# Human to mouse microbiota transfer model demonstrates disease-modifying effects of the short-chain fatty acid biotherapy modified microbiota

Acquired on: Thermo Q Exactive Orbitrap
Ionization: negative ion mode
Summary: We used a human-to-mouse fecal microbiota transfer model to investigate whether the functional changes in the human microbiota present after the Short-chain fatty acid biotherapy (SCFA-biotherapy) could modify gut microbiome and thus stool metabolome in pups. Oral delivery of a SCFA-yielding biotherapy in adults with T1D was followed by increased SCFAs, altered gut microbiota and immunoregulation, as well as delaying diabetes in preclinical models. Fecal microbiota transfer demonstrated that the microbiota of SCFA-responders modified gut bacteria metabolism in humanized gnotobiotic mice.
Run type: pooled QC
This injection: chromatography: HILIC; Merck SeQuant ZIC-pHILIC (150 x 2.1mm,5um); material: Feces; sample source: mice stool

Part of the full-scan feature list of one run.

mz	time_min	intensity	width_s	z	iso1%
270.2518	4.49	1.6e6	18	-	-
354.2725	4.51	1.6e6	16	-	-
340.1873	4.51	1.4e6	12	-	-
314.2090	4.52	2.1e6	15	-	-
404.2732	4.52	1.9e6	12	-	-
390.2031	4.52	1.7e6	7	-	-
455.3203	4.52	1.5e6	14	-	-
214.6097	4.52	1.1e6	6	-	-
391.2115	4.54	2.1e6	18	-	-
487.3062	4.54	1.8e6	16	-	-
197.1182	4.54	1.8e6	29	-	-
514.2435	4.54	1.7e6	13	-	-
301.1438	4.55	2.2e6	15	-	-
155.6092	4.55	1.7e6	13	-	-
390.2731	4.55	1.6e6	8	-	-
395.1653	4.57	2.3e6	23	-	-
279.2914	4.57	2.2e6	14	-	-
281.1960	4.57	2.1e6	11	-	-
247.1623	4.57	1.5e6	10	-	-
941.5077	4.58	2.6e6	11	1	72
449.3260	4.58	2.3e6	24	-	-
581.3249	4.58	1.7e6	8	-	-
447.3111	4.58	1.6e6	26	-	-
520.3323	4.60	2.3e6	18	-	-
305.1752	4.60	1.4e6	15	-	-
442.2800	4.61	2.0e6	18	-	-
261.1274	4.61	1.2e6	7	-	-
343.2294	4.61	1.0e6	7	-	-
460.2837	4.63	1.7e6	16	-	-
323.0771	4.63	1.7e6	10	-	-
289.1121	4.63	1.5e6	12	-	-
225.1482	4.63	1.1e6	5	-	-
129.0556	4.64	2.9e6	9	-	-
273.0768	4.64	2.5e6	10	-	-
296.6644	4.64	2.1e6	30	-	-
401.2539	4.64	1.3e6	7	-	-
115.0762	4.66	1.8e6	13	-	-
317.6401	4.67	2.4e6	8	-	-
375.2734	4.67	2.3e6	21	-	-
513.2713	4.67	2.0e6	18	-	-
579.2633	4.67	1.5e6	10	-	-
120.0122	4.67	9.4e5	7	-	-
373.2589	4.69	2.9e6	52	-	-
432.2415	4.69	2.9e6	4	-	-
349.1404	4.69	2.7e6	8	-	-
425.2181	4.69	2.6e6	11	-	-
295.1299	4.69	2.6e6	7	-	-
183.1024	4.69	2.5e6	10	-	-
300.1929	4.69	2.3e6	8	-	-
203.1287	4.69	2.3e6	11	-	-
241.1150	4.69	2.3e6	5	-	-
200.5940	4.69	2.2e6	8	-	-
450.2971	4.69	2.2e6	5	-	-
219.0861	4.69	2.1e6	9	-	-
353.1966	4.69	2.0e6	9	-	-
285.2069	4.69	2.0e6	14	-	-
583.2920	4.69	1.9e6	22	-	-
425.2911	4.69	1.8e6	12	-	-
169.0868	4.69	1.7e6	18	-	-
423.1764	4.69	1.5e6	5	-	-
275.1145	4.69	1.5e6	5	-	-
381.1913	4.69	1.5e6	7	-	-
565.3228	4.69	1.5e6	5	-	-
401.2170	4.69	1.5e6	8	-	-
381.2281	4.69	1.4e6	6	-	-
201.1129	4.69	1.3e6	9	-	-
131.0712	4.69	1.3e6	10	-	-
303.2173	4.69	1.3e6	5	-	-
369.2275	4.70	2.9e6	37	-	-
387.2378	4.70	2.8e6	8	-	-
263.6302	4.70	2.6e6	10	-	-
275.1308	4.70	2.6e6	14	-	-
601.2865	4.70	2.5e6	11	-	-
325.2019	4.70	2.5e6	33	-	-
271.1553	4.70	2.4e6	5	-	-
430.2250	4.70	2.4e6	4	-	-
242.1412	4.70	2.4e6	6	-	-
309.1458	4.70	2.4e6	7	-	-
540.2561	4.70	2.3e6	9	-	-
548.2792	4.70	2.3e6	5	-	-
423.2027	4.70	2.3e6	11	-	-
528.2639	4.70	2.3e6	20	-	-
317.1971	4.70	2.1e6	5	-	-
365.1963	4.70	2.0e6	8	-	-
355.2124	4.70	1.6e6	14	-	-
241.1450	4.70	1.5e6	7	-	-
215.1289	4.70	1.3e6	4	-	-
223.6147	4.70	1.3e6	5	-	-
304.1174	4.72	2.9e6	14	-	-
225.1130	4.72	2.7e6	11	-	-
233.1015	4.72	2.5e6	12	-	-
357.1908	4.72	2.5e6	5	-	-
330.2029	4.72	2.3e6	12	-	-
211.0977	4.72	2.3e6	5	-	-
215.6173	4.72	2.3e6	4	-	-
228.6345	4.72	2.3e6	5	-	-
374.1711	4.72	2.1e6	14	-	-
255.1600	4.72	2.1e6	15	-	-
384.5958	4.72	1.9e6	7	-	-
299.1861	4.72	1.9e6	9	-	-
241.1338	4.72	1.6e6	7	-	-
311.1866	4.72	1.5e6	9	-	-
202.0756	4.72	1.4e6	6	-	-
411.2051	4.72	1.3e6	8	-	-
450.2238	4.72	1.2e6	14	-	-
243.1602	4.72	1.0e6	8	-	-
485.2199	4.73	2.5e6	10	-	-
306.1245	4.73	2.4e6	5	-	-
150.0972	4.73	2.4e6	6	-	-
185.1181	4.73	1.5e6	9	-	-
244.6057	4.73	1.4e6	4	-	-
271.1286	4.73	1.1e6	8	-	-
486.2231	4.75	1.7e6	21	-	-
225.1606	4.75	1.6e6	18	-	-
332.1201	4.75	1.5e6	8	-	-
476.2772	4.76	9.5e5	5	-	-
445.2008	4.78	1.5e6	19	-	-
236.0563	4.78	8.8e5	12	-	-
239.2014	4.79	8.4e5	5	-	-
436.2825	4.81	1.1e6	11	-	-
512.3326	4.81	9.4e5	6	-	-
299.1490	4.81	7.7e5	7	-	-
242.0904	4.82	7.2e5	9	-	-
480.3082	4.84	1.1e6	11	-	-
484.3156	4.84	8.9e5	8	-	-
513.2706	4.84	8.9e5	10	-	-
457.3349	4.84	6.9e5	6	-	-
415.1871	4.85	1.4e6	11	-	-
363.2172	4.85	9.0e5	10	-	-
322.2752	4.85	8.7e5	8	-	-
277.1559	4.87	2.9e6	35	-	-
490.3612	4.87	1.8e6	14	-	-
433.3317	4.87	1.5e6	14	-	-
395.1643	4.87	1.2e6	10	-	-
219.1753	4.87	1.2e6	9	-	-
461.2908	4.87	1.0e6	6	-	-
450.2972	4.87	9.5e5	6	-	-
462.2974	4.87	7.9e5	7	-	-
277.2014	4.87	7.3e5	5	-	-
487.3066	4.88	1.0e6	11	-	-
501.3576	4.88	9.4e5	12	-	-
371.2435	4.88	9.2e5	11	-	-
489.3213	4.88	8.5e5	7	-	-
570.3124	4.88	7.7e5	5	-	-
297.0406	4.88	7.3e5	5	-	-
257.1654	4.88	6.7e5	9	-	-
425.2499	4.90	9.8e5	14	-	-
235.1699	4.90	9.6e5	9	-	-
447.3464	4.90	9.2e5	7	-	-
259.1618	4.90	6.2e5	10	-	-
449.3267	4.91	1.4e6	14	-	-
476.2776	4.91	1.2e6	5	-	-
557.3298	4.91	1.0e6	9	-	-
100.9854	4.91	9.2e5	13	-	-
287.2227	4.91	5.9e5	5	-	-
130.0870	4.91	5.4e5	8	-	-
472.3506	4.93	1.5e6	14	-	-
179.0347	4.93	1.1e6	12	-	-
324.1315	4.94	1.4e6	5	-	-
475.2564	4.94	1.1e6	10	-	-
393.2902	4.94	9.3e5	12	-	-
272.0645	4.94	7.4e5	5	-	-
605.4051	4.96	1.4e6	14	-	-
456.3560	4.96	1.3e6	14	-	-
298.6354	4.96	1.2e6	11	-	-
323.1617	4.96	1.1e6	18	-	-
233.1019	4.96	8.9e5	9	-	-
121.0292	4.97	8.3e5	6	-	-
417.2487	4.97	7.0e5	9	-	-
425.2892	4.99	2.3e6	7	-	-
325.1411	4.99	2.0e6	11	-	-
390.2019	4.99	1.8e6	14	-	-
490.2175	4.99	1.7e6	18	-	-
552.2688	4.99	1.5e6	5	-	-
309.1458	4.99	1.4e6	18	-	-
341.1178	4.99	1.2e6	8	-	-
565.3228	4.99	1.1e6	8	-	-
340.2120	4.99	9.4e5	7	-	-
314.2086	5.00	2.8e6	6	-	-
261.1280	5.00	2.6e6	6	-	-
465.3227	5.00	2.5e6	5	-	-
267.1602	5.00	2.2e6	8	-	-
265.1441	5.00	1.8e6	11	-	-
339.1802	5.00	1.7e6	7	-	-
653.3370	5.00	1.6e6	5	-	-
128.0352	5.00	1.6e6	10	-	-
326.1722	5.00	1.5e6	15	-	-
315.1440	5.00	1.4e6	11	-	-
466.1960	5.00	1.4e6	5	-	-
277.1213	5.00	1.4e6	13	-	-
169.0869	5.00	1.3e6	6	-	-
241.1446	5.00	1.3e6	11	-	-
285.1472	5.00	1.2e6	15	-	-
187.0976	5.00	1.1e6	6	-	-
340.1873	5.00	1.1e6	9	-	-
259.1189	5.00	1.1e6	12	-	-
269.1272	5.00	1.1e6	6	-	-
185.1182	5.00	1.1e6	7	-	-
284.1262	5.00	1.1e6	9	-	-
275.1310	5.00	1.1e6	5	-	-
